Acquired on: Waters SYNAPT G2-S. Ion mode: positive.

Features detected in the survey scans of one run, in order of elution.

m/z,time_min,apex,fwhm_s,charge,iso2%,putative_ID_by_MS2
705.979,11.27,1.7e4,12,2,-,
687.450,11.27,1.3e4,37,-,-,
708.461,11.27,9.2e3,12,-,-,
828.552,11.27,7.7e3,17,1,-,
628.396,11.33,2.8e4,20,-,-,
103.956,11.33,3.3e3,134,-,-,
124.087,11.41,5.6e3,130,1,-,
800.519,11.47,4.8e3,36,1,-,C44H76NNaO8P+
778.536,11.54,1.0e4,36,1,-,PC 36:6; C44H76NO8P [M+H]+
746.567,11.66,3.2e3,28,1,-,
804.552,11.74,7.5e4,25,1,-,PC 38:7; C46H78NO8P [M+H]+
826.534,11.74,3.3e4,23,1,-,
842.508,11.74,1.5e4,32,1,-,
772.583,11.74,5.5e3,43,1,12,C43H83NO8P+
708.510,11.80,3.0e4,13,1,-,
663.452,11.80,1.1e4,13,-,-,C42H64O4P+
685.433,11.80,8.4e3,13,1,-,
836.614,11.80,6.5e3,45,1,18,
655.467,11.80,4.5e3,17,1,-,
639.494,11.80,4.3e3,12,1,-,
830.568,11.88,8.5e4,20,1,-,
689.509,11.88,2.8e3,16,-,-,
810.599,12.02,9.5e4,41,1,13,PC 38:4; C46H84NO8P [M+H]+
848.555,12.02,1.9e4,41,1,-,
754.536,12.02,4.3e3,49,-,-,
792.551,12.27,8.6e3,25,1,-,
818.566,12.27,5.3e3,25,1,28,
814.534,12.27,3.6e3,25,1,-,
798.539,12.41,1.5e4,23,1,17,
780.552,12.49,1.4e5,15,1,-,PC 36:5; C44H78NO8P [M+H]+
802.534,12.49,4.2e4,15,1,-,C44H78NNaO8P+
818.508,12.49,1.8e4,28,1,24,
730.535,12.54,6.0e3,20,1,9,
779.539,12.54,5.3e3,16,-,-,
794.508,12.54,4.4e3,16,-,-,
807.571,12.82,1.9e5,36,-,-,
833.586,12.82,2.5e4,43,-,-,
844.524,12.95,3.0e4,32,-,-,
831.559,13.01,2.9e3,23,-,-,
124.087,13.15,3.3e3,32,-,-,
103.956,13.29,6.7e3,24,-,-,
144.982,13.29,3.3e3,29,-,-,
105.954,13.29,3.1e3,29,-,-,
820.524,13.35,2.7e5,17,1,17,C42H81KNNaO8P+
846.538,13.35,5.4e4,17,-,-,
805.049,13.35,1.4e4,13,1,-,
848.543,13.35,1.2e4,21,-,-,
817.555,13.35,9.6e3,21,2,-,
816.549,13.35,7.2e3,21,2,-,
826.547,13.35,3.5e3,16,-,-,
782.568,13.43,3.5e6,16,1,11,
804.550,13.43,1.1e6,12,1,-,
764.520,13.43,8.4e5,18,1,16,PE 38:6; C43H74NO8P [M+H]+
808.582,13.43,8.1e5,16,1,12,
806.566,13.43,6.2e5,16,-,-,PC 38:6; C46H80NO8P [M+H]+
786.599,13.43,3.4e5,16,1,11,PC 36:2; C44H84NO8P [M+H]+
786.502,13.43,3.3e5,16,1,16,
760.583,13.43,2.8e5,16,1,10,PC 34:1; C42H82NO8P [M+H]+
790.536,13.43,2.5e5,13,1,29,
830.564,13.43,2.1e5,17,1,-,
828.549,13.43,1.5e5,17,1,-,
623.501,13.43,1.4e5,18,1,13,
756.552,13.43,1.1e5,16,1,19,PC 34:3; C42H78NO8P [M+H]+
832.580,13.43,7.9e4,16,-,-,
802.476,13.43,6.6e4,16,1,26,
738.504,13.43,5.2e4,18,1,-,
745.476,13.43,3.9e4,12,1,12,
813.523,13.43,3.8e4,16,1,5,
649.517,13.43,3.6e4,26,1,29,
778.534,13.43,3.5e4,21,1,-,
834.595,13.43,3.5e4,16,1,16,
768.549,13.43,3.4e4,18,1,-,
762.504,13.43,3.2e4,18,1,-,
734.567,13.43,3.1e4,16,1,-,
812.612,13.43,3.0e4,16,1,-,
744.551,13.43,3.0e4,16,1,13,
824.553,13.43,2.9e4,16,-,-,
780.550,13.43,2.9e4,21,1,-,
184.073,13.43,2.5e4,16,-,-,
770.566,13.43,2.4e4,16,1,16,
798.538,13.43,2.2e4,16,-,-,
828.492,13.43,2.0e4,16,-,-,
820.581,13.43,1.9e4,24,1,-,
813.682,13.43,1.4e4,13,1,-,
761.450,13.43,1.1e4,21,1,25,
621.483,13.43,1.0e4,16,1,-,
771.489,13.43,9.7e3,16,1,17,
784.487,13.43,9.2e3,30,-,-,
769.475,13.43,8.9e3,21,1,-,
627.532,13.43,6.7e3,21,-,-,
826.560,13.43,5.9e3,26,-,-,
809.489,13.43,5.6e3,30,-,-,
810.498,13.43,5.1e3,33,-,-,
730.537,13.43,5.0e3,16,-,-,
701.556,13.43,4.6e3,13,-,-,
752.519,13.43,4.4e3,16,-,-,
750.506,13.43,4.3e3,21,-,-,
647.500,13.43,3.6e3,16,-,-,
776.519,13.43,3.3e3,18,-,-,
785.450,13.43,2.9e3,21,1,-,
787.461,13.43,2.5e3,25,-,-,
740.519,13.49,4.1e4,21,1,-,
759.425,13.49,3.0e4,13,-,-,
716.520,13.49,2.9e4,21,1,14,
742.534,13.49,1.8e4,21,1,-,
815.697,13.49,1.2e4,16,-,-,
599.501,13.49,1.1e4,18,1,-,
703.571,13.49,1.0e4,26,1,-,
787.665,13.49,9.9e3,16,-,-,
575.501,13.49,8.4e3,25,-,-,
597.486,13.49,8.2e3,21,1,-,
783.494,13.49,7.5e3,21,2,-,
714.505,13.49,7.4e3,18,1,-,
601.515,13.49,5.5e3,26,-,-,
526.326,13.49,5.0e3,13,-,-,
797.507,13.49,4.1e3,18,-,-,
812.532,13.49,3.8e3,26,-,-,
754.534,13.49,3.1e3,18,-,-,
313.273,13.49,2.7e3,16,-,-,
814.541,13.49,2.7e3,16,-,-,
804.497,13.49,2.7e3,33,1,58,
818.527,13.49,2.5e3,26,-,-,
383.166,13.56,2.9e4,12,1,-,
359.166,13.56,1.8e4,12,1,-,
141.959,13.56,1.3e4,29,-,-,
519.157,13.56,7.9e3,12,1,-,
385.273,13.56,6.7e3,16,-,-,
335.166,13.56,6.7e3,12,-,-,
812.511,13.56,4.6e3,12,-,-,
108.962,13.56,4.2e3,17,-,-,
337.182,13.56,3.6e3,12,-,-,
623.314,13.56,3.0e3,12,-,-,
357.150,13.56,3.0e3,12,1,-,
115.979,13.56,2.4e3,17,-,-,
437.284,13.56,2.4e3,12,-,-,
113.964,13.64,6.8e4,37,-,-,
111.969,13.64,3.6e3,37,-,-,
241.884,13.70,1.2e4,17,-,-,
213.889,13.70,8.9e3,17,-,-,
184.885,13.70,3.8e3,17,-,-,
156.890,13.70,2.7e3,26,-,-,
124.957,13.70,2.4e3,52,-,-,
131.930,13.78,8.8e3,17,-,-,
133.928,13.78,3.9e3,20,-,-,
258.887,13.84,2.6e3,48,1,24,
137.988,13.98,2.7e4,52,1,-,
262.857,13.98,3.6e3,48,-,-,
234.863,14.03,2.7e3,40,1,-,
112.956,14.11,7.5e3,65,-,-,
